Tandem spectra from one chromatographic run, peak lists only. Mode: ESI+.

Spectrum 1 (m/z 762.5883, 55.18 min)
184.072 100
185.206 25
378.251 7
742.082 9

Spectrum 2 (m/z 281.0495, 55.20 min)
245.226 1
265.019 18
266.998 6
281.051 100

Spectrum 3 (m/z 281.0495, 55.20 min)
114.430 37
198.130 99
245.399 42
263.290 100

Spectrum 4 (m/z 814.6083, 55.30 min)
125.000 7
184.073 100
185.077 40
186.077 38
187.081 8

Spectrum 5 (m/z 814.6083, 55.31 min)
183.970 100
184.996 58
186.049 56
187.140 6
528.415 5
673.690 22
771.606 20

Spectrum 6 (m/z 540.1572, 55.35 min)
149.045 74
150.043 17
151.041 55
152.046 4
167.055 19
168.054 9
169.052 17
221.082 6
223.077 10
225.059 9
239.093 5
281.051 15
282.051 23
283.048 67
284.048 23
285.045 27
299.061 28
300.062 29
301.058 100
302.059 42
303.056 48
328.965 4
343.013 5
344.015 5
345.014 5
345.974 5
346.973 33
347.973 16
348.971 29
361.023 11
362.029 6
363.022 12
417.033 13
418.035 12
419.032 44

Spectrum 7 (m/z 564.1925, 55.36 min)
92.929 11
96.962 8
107.049 19
113.145 8
121.905 8
124.098 8
167.189 9
200.079 7
208.085 8
215.003 9
226.277 8
232.880 8
240.180 10
264.268 23
267.268 100
282.277 11
359.081 8
416.388 8
453.132 8
535.124 8
559.403 9

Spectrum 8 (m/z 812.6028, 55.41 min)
184.033 100
185.035 26
186.071 11

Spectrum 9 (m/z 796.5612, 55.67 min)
95.085 6
184.073 100
252.270 10
264.268 33
392.921 4
618.625 5
652.510 5
654.540 4
655.547 14

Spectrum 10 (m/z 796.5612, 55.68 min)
616.640 100
618.817 5
634.701 43
653.616 25
654.632 13
655.575 59

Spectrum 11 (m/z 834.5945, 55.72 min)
184.097 100
736.555 5
775.625 19
804.144 4

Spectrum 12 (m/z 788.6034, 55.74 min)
184.094 100
185.086 15
186.104 16
367.214 5
504.400 9
770.487 8

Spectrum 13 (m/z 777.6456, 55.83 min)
183.989 100
185.079 16
185.936 17
187.010 5
388.400 11
417.351 6
451.363 4
636.459 9

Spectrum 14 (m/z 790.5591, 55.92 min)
185.034 14
464.404 5
649.745 100
772.819 11

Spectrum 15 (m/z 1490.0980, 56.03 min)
603.616 76
604.599 100
605.604 41
744.678 57
745.637 74
746.625 32

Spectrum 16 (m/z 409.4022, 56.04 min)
319.351 5
335.376 13
337.339 11
355.353 100

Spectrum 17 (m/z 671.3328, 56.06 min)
277.234 9
295.280 54
296.295 11
297.312 25
340.147 6
341.982 13
652.148 9
653.326 15
654.326 100

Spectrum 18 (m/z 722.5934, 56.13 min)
184.011 100
184.950 24
186.003 11

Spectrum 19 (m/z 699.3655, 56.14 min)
147.057 42
220.966 31
222.121 22
234.014 26
287.319 57
295.189 67
295.985 54
370.241 28
514.356 15
557.499 18
559.453 51
609.647 43
611.645 57
653.668 32
666.246 22
681.691 100
682.314 46

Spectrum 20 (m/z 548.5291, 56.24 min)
250.252 9
251.256 12
252.259 4
262.253 64
263.256 100
264.259 41
280.263 15
281.266 24
282.269 9

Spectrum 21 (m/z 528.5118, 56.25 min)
189.114 6
262.327 100
374.124 6
511.425 10

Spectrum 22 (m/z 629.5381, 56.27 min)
270.202 5
341.304 53
342.307 100
343.287 64

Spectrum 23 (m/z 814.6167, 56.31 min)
184.026 100
185.092 34
185.984 7
673.759 16
771.521 25

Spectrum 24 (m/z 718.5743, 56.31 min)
184.063 100
434.415 5
478.516 17
480.567 24
578.006 41
675.461 24
699.945 7
703.304 55

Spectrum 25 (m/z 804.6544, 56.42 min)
184.009 8
296.371 5
378.380 4
391.184 15
392.402 11
414.371 11
420.515 7
596.630 8
620.593 7
624.655 100
635.525 6
642.638 40
663.693 5
706.679 4
745.422 12
747.607 5
786.711 7

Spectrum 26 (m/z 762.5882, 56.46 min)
184.013 100
185.002 31
186.045 6
262.276 5
264.329 11
339.874 7
479.271 6
481.946 5
566.331 10
582.632 8
594.333 7
600.703 8

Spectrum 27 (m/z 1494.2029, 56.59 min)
746.708 89
747.672 100
748.648 19
760.657 16
761.696 16
929.749 7
930.767 11
1434.278 4

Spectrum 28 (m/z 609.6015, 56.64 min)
135.023 5
279.277 7
280.333 6
281.263 5
343.099 6
355.045 4
367.257 4
375.943 4
379.455 6
423.488 39
480.510 5
517.629 7
535.454 6
537.696 21
551.600 100
565.840 4
567.282 8
591.656 20
593.079 4

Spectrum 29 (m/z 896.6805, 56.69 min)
190.068 9
231.937 18
262.100 29
270.065 18
467.195 21
490.356 11
529.363 24
531.645 21
536.383 30
564.294 60
568.339 14
588.459 49
592.307 26
606.688 16
612.202 63
613.606 15
619.610 21
640.385 28
689.871 35
711.634 100
747.770 21
755.543 21
765.250 14
809.606 91
810.505 9
814.114 8
814.754 34
818.511 39
824.780 18
838.218 37
839.349 20
846.718 21
850.811 24
852.629 25
877.953 17
878.682 63

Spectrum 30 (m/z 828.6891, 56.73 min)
97.943 5
138.180 4
146.981 16
153.974 5
157.038 4
161.194 5
164.007 7
184.073 100
185.076 17
186.076 6
254.112 5
256.288 5
323.741 5
323.775 5
358.657 6
370.233 4
404.711 5
407.262 5
569.347 5
587.491 6
615.577 6
645.487 16
687.517 5

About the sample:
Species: Mus musculus
Acquired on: LTQ Orbitrap Velos
Study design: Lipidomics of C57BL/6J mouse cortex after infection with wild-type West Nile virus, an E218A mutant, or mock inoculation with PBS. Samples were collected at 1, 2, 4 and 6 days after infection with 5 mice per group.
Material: brain cortex
Time: 6 days
Method: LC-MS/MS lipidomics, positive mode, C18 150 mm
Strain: C57BL/6J
Extract: MPLEx chloroform/methanol, lipid phase
Treatment: mock (PBS)
Data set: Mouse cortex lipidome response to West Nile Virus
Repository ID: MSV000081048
